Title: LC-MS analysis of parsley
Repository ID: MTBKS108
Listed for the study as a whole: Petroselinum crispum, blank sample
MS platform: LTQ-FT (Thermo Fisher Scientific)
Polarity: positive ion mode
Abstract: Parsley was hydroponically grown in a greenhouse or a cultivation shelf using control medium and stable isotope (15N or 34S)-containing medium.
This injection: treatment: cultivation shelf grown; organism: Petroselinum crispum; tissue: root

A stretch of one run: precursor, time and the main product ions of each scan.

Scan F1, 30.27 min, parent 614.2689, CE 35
596.3227/999;
451.1957/842;
593.7147/775;
600.7399/660;
438.2368/544;
595.6867/538;
467.3352/438;
560.0170/424;
509.6087/378;
549.1221/365

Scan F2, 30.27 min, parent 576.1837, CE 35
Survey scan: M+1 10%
269.0983/999;
308.1089/765;
447.0566/399;
193.0969/228;
178.9582/129;
175.0423/117;
239.0809/97;
558.2872/62;
501.2854/57;
344.0803/52

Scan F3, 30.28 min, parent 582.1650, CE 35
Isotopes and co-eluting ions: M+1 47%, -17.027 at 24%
353.1223/999;
249.0835/864;
388.8891/532;
230.9938/413;
207.1124/274;
407.1156/263;
189.1171/222;
406.1036/157;
442.2271/132;
450.3712/128

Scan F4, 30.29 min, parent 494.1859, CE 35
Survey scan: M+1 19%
320.9102/999;
338.9612/651;
300.8951/257;
162.9997/196;
320.1666/170;
205.1189/165;
265.1420/160;
247.0750/144;
144.9272/123;
314.1850/105

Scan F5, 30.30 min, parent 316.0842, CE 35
121.9243/999;
195.0833/386;
298.2083/146;
151.0436/45;
270.1038/37;
250.9250/35;
287.1453/27

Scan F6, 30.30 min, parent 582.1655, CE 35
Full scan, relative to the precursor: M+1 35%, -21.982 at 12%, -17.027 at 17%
353.0444/999;
248.9860/998;
389.0192/707;
231.1465/560;
207.1368/556;
407.1377/384;
189.0775/210;
442.2147/204;
335.2106/169;
406.3203/161

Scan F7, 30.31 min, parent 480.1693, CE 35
318.2547/999;
462.2469/633;
295.0775/334;
258.9448/329;
348.0904/305;
265.0361/270;
301.0570/269;
426.9903/252;
330.8053/243;
461.4066/216

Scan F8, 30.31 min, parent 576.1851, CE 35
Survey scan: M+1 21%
269.1194/999;
308.1970/907;
447.1065/417;
193.0957/292;
239.0409/193;
281.1858/108;
179.0259/99;
344.0649/95;
557.3475/87;
443.5103/66

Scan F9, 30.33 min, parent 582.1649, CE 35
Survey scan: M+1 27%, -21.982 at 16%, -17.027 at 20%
353.1085/999;
249.0972/706;
231.0460/428;
207.0332/404;
388.8845/370;
407.1426/258;
406.3267/251;
442.0963/155;
188.9839/132;
335.1333/121

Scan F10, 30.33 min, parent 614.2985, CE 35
596.3192/999;
593.8697/788;
451.3419/499;
496.2391/483;
600.8475/456;
584.0637/348;
377.2817/345;
311.2469/340;
405.2584/326;
485.2998/323

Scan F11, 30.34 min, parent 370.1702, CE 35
335.0905/999;
352.9802/770;
299.0682/719;
360.8917/415;
352.3139/375;
334.3889/355;
317.0914/334;
281.1912/209;
191.0365/103;
327.1646/91

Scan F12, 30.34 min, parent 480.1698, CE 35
462.2400/999;
318.2021/819;
295.1488/608;
461.3477/570;
300.9786/428;
330.9362/388;
444.3448/366;
211.0533/341;
348.0461/325;
193.0249/306

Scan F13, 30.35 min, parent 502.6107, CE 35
248.9644/999;
406.8922/475;
424.8846/372;
484.3129/236;
406.0650/94;
440.3500/87;
231.0240/85;
335.0813/78;
424.2252/64;
340.2665/61

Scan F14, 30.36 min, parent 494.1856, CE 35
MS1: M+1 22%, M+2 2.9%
320.8668/999;
338.9518/640;
301.0137/279;
322.0316/235;
162.8854/218;
339.9044/158;
338.3359/136;
247.0021/135;
476.4571/133;
265.1426/113

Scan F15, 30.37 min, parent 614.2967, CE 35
596.2677/999;
438.3118/753;
451.9977/682;
596.9102/597;
378.0683/563;
559.3928/553;
496.0857/526;
485.5440/460;
368.3727/442;
561.3674/424

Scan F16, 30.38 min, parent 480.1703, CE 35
462.3497/999;
294.9765/850;
461.6638/718;
300.9736/649;
318.1809/593;
312.1550/516;
168.9692/511;
351.1112/459;
415.2936/342;
433.4066/341

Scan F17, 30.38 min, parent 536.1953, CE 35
518.2065/999;
356.2872/322;
163.0690/208;
194.9747/143;
373.2192/120;
324.8876/107;
500.2219/100;
227.1458/90;
407.1675/75;
374.2911/69

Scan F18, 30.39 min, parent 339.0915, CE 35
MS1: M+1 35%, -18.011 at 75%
321.2023/999;
302.9307/370;
162.9944/353;
322.2535/243;
293.2145/224;
205.1816/189;
297.9488/134;
285.0099/122;
330.6873/121;
201.0133/85

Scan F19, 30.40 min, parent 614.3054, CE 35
593.6934/999;
280.0631/891;
602.1828/834;
329.3143/644;
482.1985/595;
570.5483/590;
585.6042/562;
595.7234/533;
596.4698/508;
467.2501/456

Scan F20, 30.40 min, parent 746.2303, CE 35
728.1744/999;
260.9825/883;
451.0902/386;
706.0381/294;
549.3805/258;
614.1833/227;
648.6216/224;
710.9472/206;
656.3959/200;
613.4003/136

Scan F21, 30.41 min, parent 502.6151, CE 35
249.0565/999;
406.3115/505;
407.0300/312;
484.1599/258;
231.1681/240;
335.0612/80;
485.1167/70;
334.0362/58;
275.9572/56;
466.4026/54

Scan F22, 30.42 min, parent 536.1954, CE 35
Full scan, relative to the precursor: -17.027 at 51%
518.3549/999;
356.2561/366;
163.0774/360;
195.0721/157;
517.7377/153;
324.8463/143;
227.0640/134;
374.2924/133;
500.2239/126;
271.0825/92

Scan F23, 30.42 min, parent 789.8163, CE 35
579.0186/999;
485.3538/930;
322.3458/874;
628.4960/869;
355.1355/738;
452.5020/683;
641.3455/652;
701.0655/611;
613.2047/550;
771.3879/521

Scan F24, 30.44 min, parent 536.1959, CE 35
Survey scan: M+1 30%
518.2682/999;
356.2109/589;
163.0336/553;
500.1821/303;
195.0002/277;
373.1622/197;
324.8079/191;
374.3248/161;
517.1794/133;
321.0170/105

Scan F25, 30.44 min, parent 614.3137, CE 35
280.3183/999;
570.3254/478;
485.0889/449;
482.3804/434;
590.9278/410;
569.4088/363;
600.5070/345;
438.1630/322;
593.5411/297;
329.3931/259

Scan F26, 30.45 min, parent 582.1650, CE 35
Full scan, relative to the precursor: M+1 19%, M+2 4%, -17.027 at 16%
353.0934/999;
249.0224/738;
231.0264/450;
207.1199/415;
389.0219/369;
407.0486/320;
250.1931/210;
354.1672/206;
442.1351/200;
406.3917/194

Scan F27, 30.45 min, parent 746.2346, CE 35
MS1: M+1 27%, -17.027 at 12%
260.9778/999;
699.5369/453;
728.4211/414;
710.7294/340;
322.3880/211;
562.8625/210;
412.2505/206;
448.3926/194;
415.1607/166;
407.1132/166

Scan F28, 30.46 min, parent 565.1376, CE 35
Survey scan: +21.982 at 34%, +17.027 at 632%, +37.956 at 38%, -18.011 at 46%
389.1231/999;
546.2923/703;
519.3039/664;
403.2891/615;
547.2970/347;
434.8372/335;
548.7209/291;
543.4263/281;
431.1846/267;
426.1793/234

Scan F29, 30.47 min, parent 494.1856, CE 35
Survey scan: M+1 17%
320.8941/999;
338.8191/863;
322.0237/528;
300.8878/288;
162.8515/277;
339.9586/255;
265.1921/200;
205.0088/176;
320.2315/171;
476.4278/163

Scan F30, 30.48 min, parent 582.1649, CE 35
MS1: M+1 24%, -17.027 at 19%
353.0981/999;
248.9896/917;
231.0837/758;
388.9095/656;
206.9991/400;
407.1511/390;
406.4153/257;
354.0797/207;
442.2116/191;
389.9702/166

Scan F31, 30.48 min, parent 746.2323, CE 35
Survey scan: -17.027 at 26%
261.0763/999;
613.3215/658;
728.0121/475;
624.3588/469;
710.7417/395;
556.5638/318;
651.4427/315;
673.1691/267;
569.9160/266;
370.7569/261

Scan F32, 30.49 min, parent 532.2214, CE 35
299.0780/999;
514.2296/793;
317.0416/454;
281.1102/434;
352.2586/398;
335.2787/367;
353.0511/329;
406.8805/260;
338.9930/253;
524.3080/233

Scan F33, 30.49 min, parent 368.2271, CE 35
350.2754/999;
153.0632/576;
351.0748/563;
333.1163/458;
252.1524/372;
135.1499/359;
332.3179/358;
170.9582/338;
315.1354/327;
296.9685/224

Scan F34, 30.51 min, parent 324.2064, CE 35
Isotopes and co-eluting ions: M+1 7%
268.1489/999;
212.1211/30

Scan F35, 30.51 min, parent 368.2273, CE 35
350.9388/999;
350.1340/660;
333.0427/581;
135.1344/414;
171.0041/402;
152.9679/401;
252.2519/333;
315.0290/304;
332.3108/221;
349.3438/177

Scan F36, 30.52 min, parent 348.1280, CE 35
169.0673/999;
330.7132/563;
180.1554/145;
313.0970/58;
246.0971/23;
339.2922/21;
124.9485/20

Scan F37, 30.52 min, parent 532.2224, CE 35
299.0057/999;
352.8340/686;
281.1330/543;
335.0543/500;
514.5244/354;
515.3087/212;
317.2226/212;
424.3577/140;
231.0847/113;
389.0311/95

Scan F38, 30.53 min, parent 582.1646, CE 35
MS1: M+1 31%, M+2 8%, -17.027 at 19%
249.0096/999;
353.1490/901;
207.1389/580;
388.9592/503;
231.0953/454;
407.0532/448;
442.1935/267;
354.1085/252;
424.8602/209;
250.1231/205

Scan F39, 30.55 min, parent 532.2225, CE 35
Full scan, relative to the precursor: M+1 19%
299.1468/999;
334.8500/771;
352.9612/533;
281.0292/429;
317.1804/250;
407.0998/220;
352.1348/155;
514.0981/149;
514.8361/122;
424.8770/119

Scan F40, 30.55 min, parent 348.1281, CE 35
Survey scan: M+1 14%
169.0147/999;
330.8663/455;
330.2526/135;
180.1169/91;
313.0788/63;
125.0837/29;
312.3283/28;
283.7148/25

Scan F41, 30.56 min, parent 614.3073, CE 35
595.8887/999;
280.2577/752;
593.5869/468;
596.4998/383;
195.0662/333;
375.7694/292;
569.5479/273;
558.5283/267;
567.4005/209;
505.4644/200

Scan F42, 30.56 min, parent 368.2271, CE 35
350.8751/999;
152.9802/628;
350.0882/560;
135.1307/337;
297.0905/250;
162.8903/245;
252.0890/220;
314.3907/201;
205.2336/196;
333.3840/188

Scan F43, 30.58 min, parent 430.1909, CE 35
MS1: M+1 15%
339.0267/999;
321.0081/619;
320.3739/197;
338.3003/139;
162.8905/108;
384.0852/61;
236.8213/48;
302.9946/46;
356.0512/40;
411.3521/37

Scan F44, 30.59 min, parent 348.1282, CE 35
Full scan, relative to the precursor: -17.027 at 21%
169.0051/999;
330.8710/408;
180.0947/119;
330.1549/87;
313.0769/58;
329.0987/33;
125.0740/21;
227.1675/20

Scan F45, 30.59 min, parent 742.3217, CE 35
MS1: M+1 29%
610.3297/999;
478.3236/629;
520.3904/230;
502.4297/203;
652.4386/154;
346.3034/92;
370.2831/41;
377.2565/35;
724.3249/28;
634.4051/24

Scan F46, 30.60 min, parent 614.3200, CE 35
596.2885/999;
437.9243/459;
485.3094/445;
280.2083/337;
505.8533/244;
601.9332/241;
248.9257/236;
556.2378/226;
452.1094/187;
573.2554/186

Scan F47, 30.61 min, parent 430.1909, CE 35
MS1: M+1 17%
338.9360/999;
321.0166/694;
338.2513/162;
320.2513/159;
162.8960/93;
412.5001/76;
302.8909/65;
236.8186/55;
413.1522/30;
384.1903/26

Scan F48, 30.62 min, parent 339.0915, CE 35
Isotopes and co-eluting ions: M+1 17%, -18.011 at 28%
321.0762/999;
162.9612/334;
176.9420/103;
303.0428/100;
205.1228/67;
280.9027/53;
319.6894/53;
305.3201/52;
285.1325/46;
298.1318/43

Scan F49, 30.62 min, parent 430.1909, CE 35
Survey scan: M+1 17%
338.9012/999;
385.0920/840;
320.9734/461;
339.9317/224;
322.0340/165;
413.1030/73;
320.3674/69;
412.3440/61;
162.9542/54;
236.8788/47

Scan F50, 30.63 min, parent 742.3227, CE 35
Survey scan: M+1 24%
610.3335/999;
478.2655/680;
520.3413/291;
652.2927/205;
502.3297/155;
346.2983/149;
512.0687/56;
592.4884/52;
724.1293/44;
634.3808/37

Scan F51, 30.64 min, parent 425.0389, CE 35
235.2061/999;
407.2567/911;
384.1621/646;
277.1936/593;
381.1374/441;
289.0148/334;
355.3739/294;
262.1935/230;
249.0365/202;
245.0226/197

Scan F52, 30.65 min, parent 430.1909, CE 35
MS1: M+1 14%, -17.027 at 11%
338.8712/999;
320.9228/660;
320.2345/116;
163.0060/89;
302.9110/53;
145.0048/37;
237.1650/23

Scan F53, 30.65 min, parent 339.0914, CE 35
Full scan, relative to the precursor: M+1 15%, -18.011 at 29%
320.8569/999;
162.9446/279;
303.0631/161;
284.9061/99;
205.0314/68;
321.7641/54;
319.0817/37;
298.0475/37;
309.2949/36;
158.9908/33

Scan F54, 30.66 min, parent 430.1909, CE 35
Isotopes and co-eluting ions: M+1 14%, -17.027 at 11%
338.8514/999;
320.9334/495;
385.1510/322;
339.8750/135;
321.9122/118;
320.1918/59;
236.8304/46;
162.9510/41;
303.0771/31;
394.6521/25

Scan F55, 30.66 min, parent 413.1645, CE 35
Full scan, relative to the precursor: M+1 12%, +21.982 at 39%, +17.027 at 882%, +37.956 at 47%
395.2128/999;
251.1602/568;
394.4612/489;
383.1298/314;
403.9316/292;
301.2983/247;
367.1089/247;
371.8706/226;
398.1882/223;
233.0647/193

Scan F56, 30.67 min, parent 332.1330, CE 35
219.0148/999;
180.0231/722;
279.0046/619;
260.9935/490;
286.1879/483;
170.1034/248;
314.3515/156;
315.1889/114;
144.9502/104;
152.9771/64

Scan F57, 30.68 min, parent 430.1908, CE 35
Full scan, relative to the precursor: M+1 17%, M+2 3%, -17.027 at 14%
338.8797/999;
321.0034/444;
385.1616/228;
339.9226/138;
320.3008/109;
322.0475/96;
162.8671/53;
413.2206/43;
302.9653/38;
236.9236/32

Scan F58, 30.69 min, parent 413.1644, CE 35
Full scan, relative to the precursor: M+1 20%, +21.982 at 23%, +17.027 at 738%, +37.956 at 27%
395.2387/999;
394.3850/703;
404.3486/560;
301.2817/470;
251.0968/459;
213.2100/394;
403.6955/365;
398.2648/331;
395.9209/267;
383.2115/235

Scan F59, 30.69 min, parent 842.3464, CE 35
824.4481/999;
709.5767/383;
713.5740/317;
812.3996/233;
782.0060/215;
796.5496/185;
463.2643/180;
518.2314/138;
527.5661/130;
619.1507/121

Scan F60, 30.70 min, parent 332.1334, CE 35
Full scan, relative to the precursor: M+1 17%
219.0517/999;
180.0254/716;
279.1884/559;
261.0087/495;
286.1930/421;
170.0108/165;
315.0056/139;
314.1480/120;
162.9735/79;
153.0909/70

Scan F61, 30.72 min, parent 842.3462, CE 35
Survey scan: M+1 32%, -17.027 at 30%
824.3894/999;
713.2676/183;
709.6702/165;
413.1373/135;
619.5890/132;
695.4328/102;
362.3940/99;
751.6957/87;
511.3672/79;
664.8542/73

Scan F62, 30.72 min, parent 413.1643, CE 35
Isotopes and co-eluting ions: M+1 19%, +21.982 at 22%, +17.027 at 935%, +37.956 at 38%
395.4238/999;
404.2592/817;
301.1666/573;
251.1372/364;
348.9687/262;
369.3994/201;
281.0702/193;
313.1627/169;
201.1129/154;
403.3393/152

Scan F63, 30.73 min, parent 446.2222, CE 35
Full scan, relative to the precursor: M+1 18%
135.0998/999;
296.3616/273;
316.9830/203;
297.0157/170;
266.7051/137;
428.4303/97;
295.2191/46;
163.0701/38;
427.2871/24

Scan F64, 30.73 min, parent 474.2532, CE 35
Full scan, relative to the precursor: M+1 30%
135.0164/999;
456.2394/747;
429.2943/347;
327.2205/319;
266.8251/271;
344.7214/264;
326.4037/244;
342.3170/240;
385.9321/210;
296.7792/206

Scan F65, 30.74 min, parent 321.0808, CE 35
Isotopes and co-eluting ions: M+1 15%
303.0662/999;
162.7948/862;
144.9520/619;
285.0040/273;
242.9941/152;
275.0973/140;
127.0406/119;
279.9227/78;
261.2410/77;
254.9637/71

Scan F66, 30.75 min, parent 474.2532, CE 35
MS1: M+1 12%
135.0490/999;
326.2674/372;
456.3457/265;
178.1593/216;
261.2500/207;
295.0793/173;
455.3807/170;
345.1848/163;
429.2388/163;
327.2758/139

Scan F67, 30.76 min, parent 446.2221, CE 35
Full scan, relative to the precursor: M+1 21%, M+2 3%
134.9576/999;
296.7554/423;
317.1867/124;
266.8961/115;
428.6763/107;
295.3649/77;
296.0175/33;
265.9707/24;
427.1424/22

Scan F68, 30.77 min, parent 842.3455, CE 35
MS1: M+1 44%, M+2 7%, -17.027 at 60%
824.4200/999;
713.4073/373;
806.2812/164;
744.6827/150;
709.4372/87;
761.9051/82;
508.5734/56;
814.5275/56;
667.6411/56;
597.5569/55

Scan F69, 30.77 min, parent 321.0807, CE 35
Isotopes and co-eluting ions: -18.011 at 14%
303.1555/999;
144.9756/629;
162.9680/612;
284.9637/301;
126.9832/207;
275.0713/206;
176.8675/108;
214.2661/90;
277.0913/82;
159.0059/75

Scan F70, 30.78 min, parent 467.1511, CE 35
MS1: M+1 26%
335.0173/999;
363.1943/955;
449.2487/770;
448.2481/635;
305.0589/579;
455.2926/566;
385.3143/532;
407.7762/457;
320.3215/438;
291.1576/411

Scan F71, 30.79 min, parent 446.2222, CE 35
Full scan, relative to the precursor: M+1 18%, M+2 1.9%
135.0825/999;
296.7894/329;
296.1770/139;
267.0089/121;
317.0931/112;
428.2892/77;
295.2760/61;
429.0901/35;
316.2509/24;
427.2497/24

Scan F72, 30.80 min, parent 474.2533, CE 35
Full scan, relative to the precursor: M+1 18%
135.0179/999;
326.1901/286;
456.3193/205;
296.2956/155;
266.9105/146;
430.3151/130;
178.0887/124;
327.1793/123;
294.9552/122;
345.2281/92

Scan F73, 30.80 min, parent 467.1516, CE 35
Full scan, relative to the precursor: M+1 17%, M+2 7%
448.3195/999;
449.2823/957;
335.2837/662;
429.6991/474;
310.2319/338;
363.3045/334;
385.0970/310;
291.2759/303;
334.0989/298;
320.2583/288

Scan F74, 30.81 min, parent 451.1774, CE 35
319.2186/999;
320.9844/114;
320.2428/76;
317.1789/72;
338.8616/61;
361.2115/59;
274.9732/52;
356.1274/36;
433.1623/28;
432.3742/25

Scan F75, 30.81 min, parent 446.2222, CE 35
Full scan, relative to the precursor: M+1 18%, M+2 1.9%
134.9937/999;
296.7586/609;
318.2092/221;
428.7414/132;
266.9092/119;
136.0625/87;
295.1347/74;
295.9623/74;
317.1096/73;
297.8103/61

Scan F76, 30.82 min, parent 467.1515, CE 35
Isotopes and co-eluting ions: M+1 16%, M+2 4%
449.3575/999;
335.2063/994;
412.1463/945;
448.4352/732;
362.7058/534;
457.9839/413;
368.3105/344;
392.3996/274;
304.1509/255;
365.2466/250

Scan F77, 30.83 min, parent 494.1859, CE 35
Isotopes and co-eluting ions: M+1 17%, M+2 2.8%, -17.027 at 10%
321.0094/999;
338.9541/685;
162.9346/236;
300.8447/226;
320.1870/160;
247.0478/141;
265.0834/138;
204.9806/131;
145.0219/100;
476.3598/93

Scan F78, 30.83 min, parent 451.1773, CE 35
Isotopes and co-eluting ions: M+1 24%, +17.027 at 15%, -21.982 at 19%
319.1627/999;
321.0049/110;
320.1732/107;
317.2442/91;
338.9056/70;
361.2521/68;
356.2228/38;
275.2270/32;
156.9661/30;
432.4612/27

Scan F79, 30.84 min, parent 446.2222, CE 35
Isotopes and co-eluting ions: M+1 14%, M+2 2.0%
134.9564/999;
296.6928/583;
318.2530/289;
266.9243/146;
297.8575/85;
136.1186/84;
317.0782/79;
266.2294/51;
372.1613/44;
301.1394/31

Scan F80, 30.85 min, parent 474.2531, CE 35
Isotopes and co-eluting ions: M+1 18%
135.0351/999;
457.3844/603;
136.1181/407;
296.2115/399;
266.8658/359;
346.0963/341;
328.1746/315;
428.4718/314;
393.6639/268;
431.3069/218

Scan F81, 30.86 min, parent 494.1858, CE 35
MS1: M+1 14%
321.0176/999;
338.9303/635;
300.9689/293;
476.4932/273;
320.3720/257;
162.8173/220;
265.1126/147;
302.9336/130;
205.0634/123;
247.1231/120

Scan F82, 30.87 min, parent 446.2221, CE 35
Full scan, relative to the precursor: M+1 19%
135.0116/999;
296.6954/608;
318.2029/262;
266.9059/164;
429.0148/133;
317.0800/107;
428.1196/69;
136.0881/69;
372.2891/57;
296.0258/50

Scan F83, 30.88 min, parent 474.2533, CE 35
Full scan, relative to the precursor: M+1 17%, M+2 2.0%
134.9889/999;
457.2144/396;
346.1757/332;
296.7312/311;
136.0285/202;
295.8311/168;
295.1261/138;
278.1955/136;
267.7450/119;
429.1656/116

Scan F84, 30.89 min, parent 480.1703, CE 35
444.4661/999;
445.1591/505;
462.2891/411;
233.2114/200;
283.1577/173;
282.2731/160;
461.5284/151;
426.6900/127;
463.0874/107;
214.9721/104

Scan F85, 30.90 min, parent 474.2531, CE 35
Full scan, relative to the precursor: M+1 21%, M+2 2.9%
135.0008/999;
266.7922/328;
457.3015/304;
342.2670/216;
327.3082/172;
297.1842/162;
456.2851/158;
346.2972/154;
258.9502/108;
177.9843/88

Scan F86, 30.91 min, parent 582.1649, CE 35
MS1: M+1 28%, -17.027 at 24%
248.9357/999;
353.1860/922;
230.9928/714;
207.1629/613;
389.1407/578;
407.1455/514;
335.0435/393;
442.1415/290;
371.2423/222;
188.9218/206

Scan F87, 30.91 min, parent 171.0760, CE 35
130.0105/999;
89.0558/620;
153.0230/398;
154.1241/122;
71.9935/112;
143.0195/84;
138.9085/73;
109.0416/69;
125.0771/56;
135.0918/56

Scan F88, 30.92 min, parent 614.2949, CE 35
584.2037/999;
596.2882/800;
485.2195/614;
588.9622/519;
519.4959/423;
599.3039/408;
452.3012/366;
466.5390/311;
518.8527/282;
451.2819/269

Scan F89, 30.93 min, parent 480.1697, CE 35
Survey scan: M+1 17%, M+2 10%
444.9424/999;
444.1230/350;
282.9693/176;
462.3310/165;
461.5112/154;
395.2863/146;
282.2804/133;
233.0397/118;
426.5163/73;
348.2443/62

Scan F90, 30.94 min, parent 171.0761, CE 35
129.9256/999;
88.9975/513;
153.0471/393;
143.0912/164;
129.0678/95;
125.0980/95;
109.1370/95;
72.0665/76;
134.9881/72;
154.1596/63

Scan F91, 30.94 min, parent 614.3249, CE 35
596.3206/999;
593.7932/995;
485.0296/772;
442.3934/561;
452.1375/552;
546.8965/481;
507.6778/382;
244.2533/306;
353.8483/276;
308.1481/275

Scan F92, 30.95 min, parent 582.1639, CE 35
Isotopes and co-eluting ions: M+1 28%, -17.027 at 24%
249.0535/999;
352.9998/897;
389.1735/732;
231.0930/635;
207.0216/564;
406.7949/462;
563.3077/299;
388.4196/208;
442.2704/205;
370.8951/169

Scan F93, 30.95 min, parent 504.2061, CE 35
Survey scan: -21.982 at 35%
486.3694/999;
468.2793/164;
170.0493/143;
152.1266/61;
450.2700/54

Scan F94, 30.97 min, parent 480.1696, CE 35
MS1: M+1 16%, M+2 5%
444.4725/999;
445.1340/764;
462.2559/301;
233.2298/203;
282.2509/146;
283.1053/126;
461.3719/122;
462.8841/97;
281.1378/89;
426.9174/78

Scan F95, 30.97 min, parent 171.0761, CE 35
129.9262/999;
89.0246/583;
152.9683/370;
143.0571/104;
154.0474/90;
125.0633/78;
127.0981/61;
139.0019/61;
109.0032/56;
135.0818/54

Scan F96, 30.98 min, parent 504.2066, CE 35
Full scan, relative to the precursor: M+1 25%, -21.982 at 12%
486.3714/999;
468.3526/193;
170.0621/140;
152.0181/41;
450.3637/30;
375.3372/22

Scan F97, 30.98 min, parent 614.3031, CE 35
596.2842/999;
244.1769/741;
595.1795/584;
446.1245/443;
316.2226/404;
525.6320/362;
448.0360/331;
467.0851/327;
465.6501/318;
364.3592/317

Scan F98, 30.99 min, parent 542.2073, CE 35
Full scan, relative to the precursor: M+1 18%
467.9802/999;
339.2227/555;
320.8906/517;
507.2390/308;
525.1838/270;
524.1812/219;
162.9056/147;
292.0817/115;
529.6049/103;
231.2010/99

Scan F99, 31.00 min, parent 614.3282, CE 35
596.5253/999;
595.7908/863;
603.9854/547;
451.1248/324;
390.7452/317;
521.5216/316;
244.0170/302;
364.1786/291;
579.6473/281;
437.7367/277

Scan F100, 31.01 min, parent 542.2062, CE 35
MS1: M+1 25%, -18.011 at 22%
467.9044/999;
507.2968/552;
338.9445/486;
320.9664/458;
524.4171/277;
525.2986/170;
412.9266/163;
498.2217/136;
365.7632/99;
476.3460/95
